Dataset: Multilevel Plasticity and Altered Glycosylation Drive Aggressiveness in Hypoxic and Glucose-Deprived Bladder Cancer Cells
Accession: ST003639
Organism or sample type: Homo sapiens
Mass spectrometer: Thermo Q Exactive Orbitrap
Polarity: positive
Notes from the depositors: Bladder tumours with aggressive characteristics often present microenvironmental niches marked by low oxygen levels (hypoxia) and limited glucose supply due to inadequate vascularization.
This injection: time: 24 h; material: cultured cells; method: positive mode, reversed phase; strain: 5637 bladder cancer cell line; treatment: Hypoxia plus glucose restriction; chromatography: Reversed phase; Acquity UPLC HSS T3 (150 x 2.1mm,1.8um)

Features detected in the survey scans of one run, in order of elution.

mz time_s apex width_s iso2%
81.3935 586 5.1e4 102 -
724.5251 586 5.0e4 28 -
103.0951 586 3.5e4 10 -
782.5656 588 2.4e5 87 -
352.3057 588 8.4e4 7 -
291.2314 588 4.2e4 11 -
149.1325 588 4.1e4 18 -
835.6012 589 7.2e4 107 -
117.0914 589 4.1e4 26 -
130.0435 589 3.6e4 23 -
285.2422 590 6.4e4 22 -
229.1992 590 5.9e4 60 -
211.1692 590 5.2e4 79 -
193.1426 590 4.5e4 12 -
81.0535 590 4.4e4 10 -
101.0795 590 3.4e4 8 -
363.1717 592 2.9e5 7 -
508.3760 592 8.6e4 15 -
352.3208 593 2.5e5 7 -
498.4597 593 4.7e4 10 -
705.5854 596 1.3e5 68 -
185.1147 596 5.0e4 66 -
247.2266 596 3.6e4 8 -
161.1073 597 7.2e4 153 -
590.5649 599 5.9e4 68 -
307.2627 599 5.2e4 29 -
807.5704 600 4.8e4 62 -
229.1407 600 4.8e4 30 -
180.1383 600 4.6e4 19 -
702.5621 601 8.9e4 52 -
525.5226 601 4.6e4 66 -
259.1903 603 5.1e4 22 -
186.1853 603 4.3e4 20 -
141.0368 603 4.0e4 11 -
75.1005 603 3.9e4 27 -
537.5228 603 3.6e4 7 -
301.2371 604 1.6e5 16 -
283.2630 604 9.5e4 52 -
736.5742 604 5.9e4 66 -
796.6168 604 5.2e4 42 -
125.0000 604 5.0e4 29 -
149.1173 604 4.3e4 54 -
197.1537 604 4.1e4 11 -
83.0862 604 3.6e4 11 -
747.6071 605 1.1e5 71 -
720.5866 605 9.4e4 54 -
447.3468 605 8.6e4 101 -
512.4755 605 8.4e4 93 -
415.0423 605 7.6e4 9 -
768.5871 607 1.8e5 81 -
216.1594 607 1.5e5 5 -
198.1489 607 1.1e5 12 -
183.1380 607 6.3e4 23 -
832.5822 607 4.6e4 9 -
744.5880 608 1.6e5 83 -
84.5090 608 1.2e5 79 -
780.5505 608 1.2e5 80 -
720.5516 608 8.5e4 108 -
81.3944 608 8.0e4 68 -
692.5571 608 6.7e4 77 -
311.2943 608 6.7e4 11 -
836.6112 608 6.6e4 76 -
708.5428 608 6.2e4 84 -
84.6205 608 5.1e4 56 -
165.1136 608 5.1e4 72 -
772.5827 609 2.5e5 61 -
136.0161 609 2.1e5 12 -
810.5975 609 2.1e5 80 -
701.5574 609 2.0e5 53 -
730.5364 609 1.9e5 82 -
834.5978 609 1.3e5 83 -
704.5221 609 1.1e5 95 -
774.5971 609 1.0e5 84 -
719.5757 609 8.0e4 83 -
84.5075 609 7.4e4 77 -
716.5567 609 6.5e4 73 -
814.6287 609 5.1e4 60 -
177.1637 609 4.7e4 9 -
149.0295 609 4.5e4 11 -
174.1356 609 4.3e4 27 -
790.6198 609 4.2e4 15 -
794.6024 611 1.2e5 234 -
184.0732 611 1.1e5 69 -
792.5867 611 6.8e4 77 -
124.0759 611 4.4e4 28 -
321.2058 612 2.0e5 5 -
535.5073 612 5.0e4 18 -
552.5498 614 1.1e5 132 -
131.0686 614 3.9e4 14 -
526.5344 615 7.1e4 101 -
766.5706 615 6.2e4 77 -
352.3207 615 6.0e4 8 -
548.3005 616 2.3e5 5 -
562.5337 616 9.3e4 148 -
305.2685 616 4.0e4 19 -
531.2739 618 2.7e5 5 -
168.1383 618 4.8e4 84 -
560.5182 619 7.6e4 157 -
306.3001 620 5.6e4 8 -
328.2843 620 4.7e4 7 -
536.5186 622 1.4e5 155 -
170.1732 622 8.9e4 236 -
206.1176 622 4.6e4 9 -
150.0427 622 4.2e4 8 -
524.5189 623 1.4e5 153 -
548.5186 623 1.2e5 156 -
333.2995 623 1.0e5 15 -
546.5031 623 1.0e5 148 -
544.4877 623 7.0e4 147 -
574.5338 623 6.7e4 96 -
508.4877 624 1.8e5 198 -
506.4720 624 1.5e5 244 -
311.2577 624 1.2e5 16 -
564.5493 624 1.1e5 148 -
538.5343 624 1.1e5 163 -
136.0304 624 1.0e5 24 -
511.5056 624 8.2e4 139 -
540.5498 624 7.4e4 125 -
523.5070 624 6.8e4 107 -
554.5650 624 6.5e4 96 -
297.2786 624 6.3e4 28 -
588.5495 624 5.4e4 54 -
558.5027 624 5.3e4 65 -
424.3629 624 4.0e4 12 -
550.5341 626 1.2e5 144 -
512.5192 626 1.1e5 151 -
500.5193 626 6.4e4 90 -
534.5031 627 1.2e5 168 -
578.5650 627 8.4e4 120 -
521.4911 627 6.5e4 140 -
174.1895 627 5.6e4 13 -
102.1559 627 4.1e4 11 -
566.5651 628 7.9e4 115 -
363.2526 628 4.8e4 13 -
510.5035 630 1.8e5 175 -
522.5034 630 1.6e5 171 -
664.3926 630 1.4e5 5 -
680.4785 630 6.2e4 28 -
664.4556 630 5.4e4 35 -
633.5041 630 5.2e4 12 -
139.0612 630 5.0e4 9 -
259.1903 631 2.3e5 11 -
498.5034 631 1.5e5 196 -
337.2348 631 1.5e5 12 -
576.5492 631 8.8e4 144 -
241.1795 631 8.2e4 7 -
174.1356 631 5.1e4 16 -
371.3154 631 4.8e4 34 -
532.4876 632 1.1e5 173 -
90.0749 632 5.3e4 18 -
157.1222 632 4.5e4 15 -
149.0963 632 4.4e4 13 -
465.4285 632 4.3e4 12 -
425.2870 634 2.9e5 7 -
403.3051 634 2.7e5 7 -
620.3664 634 1.0e5 7 -
207.1591 634 5.2e4 9 -
663.4525 635 1.0e5 58 -
206.0997 635 6.9e4 338 -
497.4901 636 8.5e4 196 -
179.0717 638 2.0e5 323 -
354.3364 638 1.6e5 9 -
483.4750 638 7.3e4 169 -
336.3258 638 6.3e4 5 -
174.0666 638 5.6e4 93 -
477.4285 638 4.9e4 16 -
284.2945 639 3.1e5 7 -
193.0875 639 2.0e5 334 -
612.1608 639 7.9e4 7 -
149.9883 639 7.3e4 94 -
758.2193 639 5.5e4 9 -
493.4596 639 5.3e4 27 -
149.1173 639 4.3e4 11 -
528.4567 639 4.2e4 28 -
136.0375 640 2.7e5 8 -
170.0964 640 2.7e5 322 -
144.0807 640 2.6e5 472 -
136.0304 640 1.7e5 36 -
486.5037 640 9.8e4 142 -
175.0813 640 5.5e4 34 -
605.4744 640 5.1e4 24 -
496.4875 642 2.0e5 252 -
214.0157 642 6.9e4 98 -
499.5064 642 6.1e4 124 -
454.4404 642 5.3e4 35 -
564.5715 642 5.2e4 23 -
479.4442 642 5.1e4 25 -
630.5274 642 4.9e4 12 -
136.0056 643 2.0e5 12 -
130.1227 643 1.3e5 78 -
635.5200 643 9.0e4 299 -
468.4564 643 8.9e4 211 -
494.4719 644 1.7e5 235 -
520.4876 644 1.7e5 174 -
470.4718 644 1.2e5 213 -
86.0970 644 9.9e4 44 -
172.1525 644 8.8e4 400 -
534.4584 644 6.2e4 17 -
566.5857 644 4.9e4 13 -
371.3151 644 4.8e4 13 -
